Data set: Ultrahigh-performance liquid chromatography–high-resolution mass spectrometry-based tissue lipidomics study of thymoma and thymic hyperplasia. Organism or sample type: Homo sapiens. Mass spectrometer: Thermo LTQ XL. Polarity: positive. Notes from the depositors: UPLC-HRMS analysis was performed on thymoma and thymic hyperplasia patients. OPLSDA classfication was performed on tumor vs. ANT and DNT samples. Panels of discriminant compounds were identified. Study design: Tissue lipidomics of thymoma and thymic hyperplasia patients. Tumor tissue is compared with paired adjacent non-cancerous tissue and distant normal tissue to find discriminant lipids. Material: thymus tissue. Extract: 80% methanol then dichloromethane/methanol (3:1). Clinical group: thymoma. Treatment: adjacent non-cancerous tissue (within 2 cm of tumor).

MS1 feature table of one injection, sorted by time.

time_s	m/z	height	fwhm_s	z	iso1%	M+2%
465	196.759	1.5e4	7	-	-	-
465	575.474	9.4e3	7	1	43	-
465	813.567	6.2e3	15	-	-	-
466	766.555	2.7e4	9	1	44	-
467	784.640	1.2e4	7	-	-	-
467	834.522	6.5e3	19	-	-	-
468	682.538	9.2e3	12	1	51	-
468	710.570	7.9e3	15	1	54	-
469	764.518	6.4e3	11	-	-	-
470	758.591	7.8e3	10	-	-	-
471	392.286	1.2e4	89	-	-	-
472	814.547	5.8e4	17	1	18	-
472	692.557	5.4e4	12	1	35	11
472	822.596	2.3e4	15	-	-	-
472	196.763	1.2e4	11	-	-	-
472	745.545	1.2e4	15	-	-	-
472	280.162	9.6e3	77	-	-	-
472	1024.718	7.7e3	15	1	57	-
472	794.622	7.6e3	13	-	-	-
473	880.588	8.2e4	14	1	39	11
473	743.603	1.6e4	15	1	44	-
473	141.113	9.4e3	67	-	-	-
473	516.424	8.2e3	39	-	-	-
473	908.618	8.0e3	13	-	-	-
475	610.161	9.9e3	11	1	53	-
475	774.577	8.8e3	12	-	-	-
475	823.601	8.7e3	15	-	-	-
475	572.486	8.4e3	58	-	-	-
475	774.631	8.1e3	11	-	-	-
475	774.567	7.8e3	11	1	45	-
475	611.203	6.8e3	8	-	-	-
475	615.175	6.3e3	14	-	-	-
476	638.213	1.8e4	11	1	40	-
476	110.059	1.4e4	44	-	-	-
477	103.122	2.4e4	58	-	-	-
477	768.554	1.2e4	10	1	35	-
477	168.123	1.1e4	6	-	-	-
477	324.216	9.6e3	35	-	-	-
477	613.195	6.4e3	6	-	-	-
478	145.169	5.9e4	56	-	-	-
478	311.013	3.5e4	85	-	-	-
478	436.341	3.4e4	57	-	-	-
478	614.176	3.3e4	8	-	-	-
478	750.541	2.0e4	20	1	42	11
478	104.106	1.4e4	57	-	-	-
478	212.149	7.8e3	46	-	-	-
478	607.586	7.7e3	34	-	-	-
479	116.143	3.4e4	80	-	-	-
479	115.122	1.8e4	49	-	-	-
479	530.345	1.2e4	40	-	-	-
479	116.106	7.1e3	17	-	-	-
479	807.633	6.5e3	12	1	52	-
480	117.138	4.1e4	83	-	-	-
480	522.595	9.8e3	44	-	-	-
481	886.628	1.1e4	14	1	66	17
482	221.060	9.5e3	46	-	-	-
482	196.755	9.3e3	6	-	-	-
482	136.061	8.2e3	36	-	-	-
483	196.758	9.6e3	8	-	-	-
483	588.544	6.6e3	19	-	-	-
484	502.291	5.3e4	14	1	20	-
484	195.122	1.4e4	47	-	-	-
484	838.620	1.1e4	12	-	-	-
484	826.556	8.1e3	27	1	57	-
484	267.982	6.2e3	45	-	-	-
485	742.572	5.6e4	13	1	38	-
485	794.632	1.1e4	11	1	53	-
485	794.569	1.1e4	11	1	51	-
486	633.601	6.8e3	36	-	-	-
487	720.578	7.5e3	22	-	-	-
487	460.267	7.1e3	54	-	-	-
488	196.761	1.1e4	14	-	-	-
488	150.112	7.5e3	13	-	-	-
489	820.618	3.9e4	23	-	-	-
489	384.346	3.7e4	82	-	-	-
489	330.336	2.0e4	78	-	-	-
489	603.497	9.5e3	5	1	54	-
489	198.654	8.6e3	9	-	-	-
490	766.537	8.7e4	19	-	-	-
490	177.033	8.0e4	89	-	-	-
490	814.558	1.2e4	16	-	-	-
490	114.065	8.8e3	73	-	-	-
491	833.598	1.8e4	21	-	-	-
491	660.638	1.6e4	48	1	50	-
491	822.625	6.2e3	22	-	-	-
492	429.404	6.2e4	60	-	-	-
492	810.523	2.1e4	20	1	45	-
492	875.530	1.9e4	21	1	37	16
492	794.573	1.0e4	8	-	-	-
492	385.349	7.3e3	62	-	-	-
493	274.274	2.4e4	79	-	-	-
494	391.283	7.3e4	88	-	-	-
494	437.343	9.2e3	29	-	-	-
495	196.764	9.6e3	8	-	-	-
496	792.551	2.5e4	15	1	46	18
496	567.580	2.5e4	10	1	28	-
496	724.525	2.4e4	24	1	44	-
496	788.508	1.7e4	20	-	-	-
496	594.579	1.4e4	12	1	36	-
496	788.572	1.3e4	20	1	41	-
496	788.584	1.2e4	20	1	46	-
496	603.495	9.9e3	6	-	-	-
496	810.569	7.3e3	12	-	-	-
496	860.612	6.6e3	12	-	-	-
496	773.557	6.4e3	9	-	-	-
497	798.598	5.9e4	15	1	48	6
497	137.045	3.0e4	87	-	-	-
497	186.043	1.1e4	58	-	-	-
497	834.568	7.5e3	12	-	-	-
498	604.579	9.8e3	12	1	58	-
498	772.622	9.0e3	18	1	48	-
498	810.629	7.2e3	13	-	-	-
498	837.600	6.8e3	11	-	-	-
498	810.639	6.8e3	13	1	51	-
500	171.149	3.8e4	88	-	-	-
500	113.107	1.9e4	81	-	-	-
500	821.621	1.9e4	22	-	-	-
500	196.757	1.1e4	7	-	-	-
500	793.571	6.2e3	12	-	-	-
501	100.111	1.4e4	59	-	-	-
501	790.567	6.6e3	6	-	-	-
502	768.553	6.2e4	13	1	37	-
502	250.956	1.5e4	41	-	-	-
502	430.407	1.1e4	64	-	-	-
502	268.300	1.3e4	11	-	-	-
502	548.538	8.4e3	12	1	50	-
502	764.572	7.2e3	16	-	-	-
503	196.755	9.6e3	8	-	-	-
504	184.073	6.5e3	29	-	-	-
505	736.541	2.5e4	14	1	40	-
505	744.550	1.9e4	19	1	61	-
505	767.573	7.4e3	14	-	-	-
505	744.676	6.6e3	13	1	54	-
506	663.452	5.1e4	12	1	42	7
506	744.557	2.5e4	16	1	47	-
506	196.762	1.0e4	9	-	-	-
506	744.505	8.7e3	14	1	48	-
506	774.603	6.6e3	11	-	-	-
506	151.096	6.5e3	12	-	-	-
507	754.536	4.1e4	14	1	43	10
507	122.096	8.4e3	16	-	-	-
508	906.604	5.8e4	14	1	46	12
508	837.617	5.5e4	16	1	24	-
508	582.507	3.7e4	12	1	31	9
508	610.538	3.4e4	12	1	33	9
508	186.150	9.9e3	17	-	-	-
508	708.541	6.9e3	11	-	-	-
509	773.611	3.5e4	14	-	-	-
509	745.553	9.5e3	18	-	-	-
509	860.556	8.0e3	13	-	-	-
509	770.676	7.5e3	13	-	-	-
509	770.542	6.3e3	11	-	-	-
510	700.526	3.9e4	14	1	32	-
510	658.539	2.2e4	9	1	38	11
510	744.641	1.7e4	13	1	44	-
510	766.569	1.6e4	14	-	-	-
510	744.701	6.9e3	7	-	-	-
510	603.506	6.3e3	21	-	-	-
511	686.570	1.8e4	15	1	53	-
511	745.635	7.8e3	19	-	-	-
512	196.759	1.2e4	10	-	-	-
513	744.617	2.7e4	14	-	-	-
513	302.305	1.1e4	69	-	-	-
513	792.584	9.5e3	13	-	-	-
513	607.371	6.3e3	6	-	-	-
513	139.122	6.2e3	20	-	-	-
514	719.605	2.2e4	14	1	54	15
514	712.586	1.3e4	9	1	35	-
514	770.559	8.3e3	16	-	-	-
514	636.576	7.3e3	12	-	-	-
514	109.075	7.3e3	36	-	-	-
516	358.367	1.8e4	81	-	-	-
516	684.554	1.1e4	14	1	38	-
517	174.160	6.7e4	69	-	-	-
517	636.555	4.8e4	7	1	28	9
517	125.107	1.6e4	38	-	-	-
517	184.169	9.3e3	73	-	-	-
518	608.523	5.4e4	11	1	28	-
518	196.763	8.8e3	7	-	-	-
519	130.158	1.7e4	67	-	-	-
519	111.091	1.6e4	14	-	-	-
520	726.544	6.6e4	10	1	34	7
521	838.556	6.1e4	19	1	49	11
521	862.628	1.1e4	26	1	54	21
522	752.556	5.0e4	12	1	41	10
523	520.506	2.1e4	11	1	30	-
523	750.597	1.5e4	12	1	45	-
524	734.314	7.1e3	5	-	-	-
525	736.608	1.4e4	12	-	-	-
525	735.462	1.2e4	11	-	-	-
525	734.242	6.7e3	7	-	-	-
526	756.549	6.2e4	13	1	41	-
526	734.855	1.3e4	12	2	50	-
526	734.289	1.1e4	6	2	99	-
526	735.447	9.8e3	11	-	-	-
526	735.147	9.3e3	7	-	-	-
526	778.570	7.1e3	8	-	-	-
526	735.403	6.6e3	9	-	-	-
526	734.210	6.3e3	5	-	-	-
527	735.508	2.8e4	10	1	33	-
527	816.562	2.7e4	18	-	-	-
527	734.690	2.3e4	17	1	34	-
527	734.429	1.9e4	12	3	87	-
527	735.439	1.6e4	8	-	-	-
527	735.418	9.2e3	9	-	-	-
527	745.066	8.7e3	5	-	-	-
527	735.025	8.0e3	10	3	81	-
527	734.990	6.6e3	7	3	147	-
528	735.528	3.9e4	8	1	28	-
528	736.598	2.2e4	7	-	-	-
528	183.770	1.2e4	10	-	-	-
528	735.688	9.9e3	8	-	-	-
528	734.299	9.6e3	7	2	132	-
528	733.568	8.2e3	6	-	-	-
528	734.204	7.9e3	8	-	-	-
528	734.929	7.3e3	8	3	107	-
529	735.501	2.4e4	15	-	-	-
529	735.656	2.2e4	6	-	-	-
529	735.486	1.9e4	9	-	-	-
529	731.644	1.7e4	5	1	45	-
529	850.534	1.6e4	15	1	58	-
529	734.315	1.2e4	8	2	104	-
529	1149.346	1.1e4	7	-	-	-
529	734.278	1.0e4	11	2	128	-
529	753.582	8.8e3	15	-	-	-
529	735.173	8.5e3	5	-	-	-
529	734.980	6.3e3	7	3	154	-
529	187.126	6.1e3	5	-	-	-
530	798.597	3.7e4	11	-	-	-
530	737.593	1.9e4	9	-	-	-
530	734.801	1.4e4	12	-	-	-
530	183.895	1.3e4	17	-	-	-
530	734.335	1.1e4	10	2	109	-
530	746.058	1.0e4	8	-	-	-
530	734.355	1.0e4	10	2	112	-
530	772.521	1.0e4	13	-	-	-
530	734.267	9.4e3	10	-	-	-
530	731.654	9.4e3	8	-	-	-
530	734.958	9.0e3	12	-	-	-
530	618.302	8.3e3	13	-	-	-
530	734.945	8.1e3	13	3	138	-
531	734.631	7.1e4	12	1	45	-
531	183.645	3.2e4	16	-	-	-
531	760.663	2.9e4	5	-	-	-
531	734.699	2.1e4	11	-	-	-
531	734.440	2.0e4	11	3	68	-
531	732.591	9.8e3	14	-	-	-
531	736.887	8.0e3	11	1	58	-
531	735.032	8.0e3	7	-	-	-
531	182.904	7.3e3	10	-	-	-
531	734.965	7.2e3	8	-	-	-
531	734.509	6.9e4	9	1	40	-
531	738.578	3.5e4	12	-	-	-
531	734.472	3.1e4	9	1	57	-
531	730.539	3.0e4	13	1	49	-
531	734.715	2.2e4	12	1	35	28
531	760.462	2.1e4	5	-	-	-
531	761.696	1.2e4	6	-	-	-
531	166.018	1.0e4	7	-	-	-
531	801.567	9.5e3	13	-	-	-
532	186.854	1.7e4	13	-	-	-
532	794.555	1.6e4	12	-	-	-
532	768.565	1.4e4	11	1	64	-
532	759.068	1.2e4	14	-	-	-
532	1162.342	9.1e3	9	1	73	-
532	186.976	8.0e3	14	-	-	-
532	166.130	7.9e3	9	-	-	-
533	760.680	5.2e4	18	1	54	-
533	769.552	4.5e4	14	-	-	-
533	734.655	3.9e4	16	-	-	-
533	734.499	3.8e4	5	-	-	-
533	761.635	3.6e4	8	-	-	-
533	734.663	3.4e4	15	-	-	-
533	760.450	3.0e4	5	-	-	-
533	734.706	2.0e4	14	-	-	-
533	799.600	1.5e4	16	-	-	-
533	776.539	1.3e4	21	-	-	-
533	731.538	1.3e4	14	-	-	-
533	196.683	9.5e3	11	-	-	-
533	731.683	8.2e3	12	-	-	-
533	186.983	8.1e3	11	-	-	-
533	196.842	7.2e3	19	-	-	-
533	241.524	6.5e3	14	-	-	-
534	761.640	5.1e4	16	-	-	-
534	734.519	5.0e4	13	-	-	-
534	760.467	4.3e4	15	1	56	-
534	760.719	3.2e4	18	1	42	-
534	273.493	2.5e4	12	-	-	-
534	198.650	2.0e4	20	-	-	-
534	760.352	1.9e4	15	2	78	-
534	762.535	1.5e4	16	-	-	-
534	784.568	1.2e4	16	-	-	-
534	198.656	1.1e4	7	-	-	-
534	251.143	7.6e3	8	-	-	-
535	760.501	5.8e4	20	1	51	23
535	764.592	5.5e4	18	1	17	-
535	760.484	4.2e4	14	-	-	-
535	196.765	2.8e4	6	-	-	-
535	731.580	2.0e4	13	1	57	-
535	812.627	1.8e4	6	-	-	-
535	732.636	1.5e4	15	-	-	-
535	761.752	1.4e4	18	-	-	-
535	760.219	1.2e4	13	-	-	-
535	760.272	1.1e4	13	-	-	-
535	151.096	8.4e3	13	-	-	-
535	783.579	7.8e3	10	-	-	-
535	762.788	7.3e3	12	-	-	-
535	198.660	6.6e3	14	-	-	-
536	793.554	7.7e4	14	-	-	-
536	810.642	3.6e4	4	-	-	-
536	760.406	3.1e4	14	3	82	-
536	760.375	2.7e4	11	-	-	-
536	760.913	1.6e4	15	-	-	-
536	618.282	1.2e4	5	-	-	-
536	760.995	1.2e4	16	3	100	-
536	761.066	1.2e4	7	-	-	-
536	760.151	1.1e4	4	-	-	-
536	761.770	9.8e3	14	-	-	-
536	760.097	9.5e3	5	-	-	-
536	761.830	9.4e3	8	-	-	-
536	754.532	8.8e3	17	-	-	-
536	190.650	8.6e3	16	-	-	-
536	241.518	7.9e3	6	-	-	-
536	315.451	7.5e3	9	-	-	-
537	782.564	8.3e4	21	-	-	-
537	196.763	3.6e4	12	-	-	-
537	761.053	1.4e4	13	-	-	-
537	761.036	1.0e4	12	3	117	-
537	762.640	1.0e4	9	-	-	-
537	760.126	1.0e4	12	-	-	-
537	763.082	7.3e3	13	-	-	-
538	190.399	2.3e4	19	-	-	-
538	198.645	2.1e4	4	-	-	-
538	190.274	2.0e4	13	-	-	-
538	760.925	1.9e4	15	3	71	-
538	760.251	1.7e4	7	2	142	-
538	169.021	1.5e4	10	-	-	-
538	760.298	1.5e4	12	1	60	-
538	760.236	1.5e4	14	-	-	-
538	771.571	1.5e4	14	2	89	-
538	816.562	1.4e4	13	-	-	-
538	761.043	1.3e4	6	3	94	-
538	761.119	1.2e4	9	3	123	-
538	761.882	9.8e3	9	-	-	-
538	820.616	9.0e3	22	-	-	-
538	761.166	7.5e3	8	-	-	-
539	190.148	5.4e4	19	-	-	-
539	761.542	5.2e4	9	-	-	-
539	283.741	3.5e4	19	-	-	-
539	762.567	3.4e4	11	-	-	-
539	760.890	2.3e4	15	2	59	-
539	760.285	2.0e4	11	2	145	-
539	761.136	1.9e4	5	-	-	-
539	760.880	1.8e4	11	2	66	-
539	760.973	1.8e4	10	3	74	-
539	876.550	1.8e4	21	1	56	-
539	763.025	1.8e4	15	-	-	-
539	761.022	1.8e4	13	-	-	-
539	761.190	1.7e4	12	1	49	-
539	198.648	1.7e4	14	-	-	-
539	760.208	1.7e4	10	-	-	-
539	168.909	1.6e4	11	-	-	-
539	759.581	1.5e4	26	-	-	-
539	760.310	1.5e4	12	-	-	-
539	760.865	1.4e4	16	3	76	-
539	966.060	1.3e4	7	-	-	-
539	1175.856	1.2e4	7	-	-	-
539	770.554	1.2e4	13	-	-	-
539	761.158	1.2e4	13	-	-	-
539	198.641	1.1e4	5	-	-	-
539	761.012	1.0e4	12	3	128	-
539	761.087	9.8e3	13	3	159	-
539	762.960	7.2e3	6	-	-	-
539	796.066	7.0e3	5	-	-	-
539	524.657	6.3e3	7	-	-	-
540	810.572	8.6e4	6	-	-	-
540	196.758	3.9e4	4	-	-	-
540	810.676	2.2e4	7	-	-	-
540	798.537	1.7e4	18	1	73	-
540	761.004	1.4e4	4	3	90	-
540	762.804	1.3e4	7	-	-	-
540	760.966	1.3e4	13	3	70	-
540	762.641	1.3e4	11	-	-	-
540	848.553	1.2e4	18	-	-	-
540	761.232	1.2e4	8	2	132	-
540	760.196	1.1e4	13	-	-	-
540	760.272	1.1e4	5	-	-	-
540	754.886	9.1e3	11	-	-	-
540	766.352	9.1e3	11	-	-	-
540	174.578	7.1e3	8	-	-	-
540	810.495	2.4e4	13	-	-	-
540	429.361	1.4e4	7	-	-	-
540	761.176	8.6e3	17	-	-	-
541	760.671	6.3e4	8	-	-	-
541	760.452	3.7e4	12	-	-	-
541	760.440	2.6e4	19	3	85	-
541	810.694	2.5e4	10	-	-	-
541	760.420	2.4e4	14	3	140	-
541	760.793	1.9e4	16	-	-	-
541	760.338	1.5e4	17	1	77	-
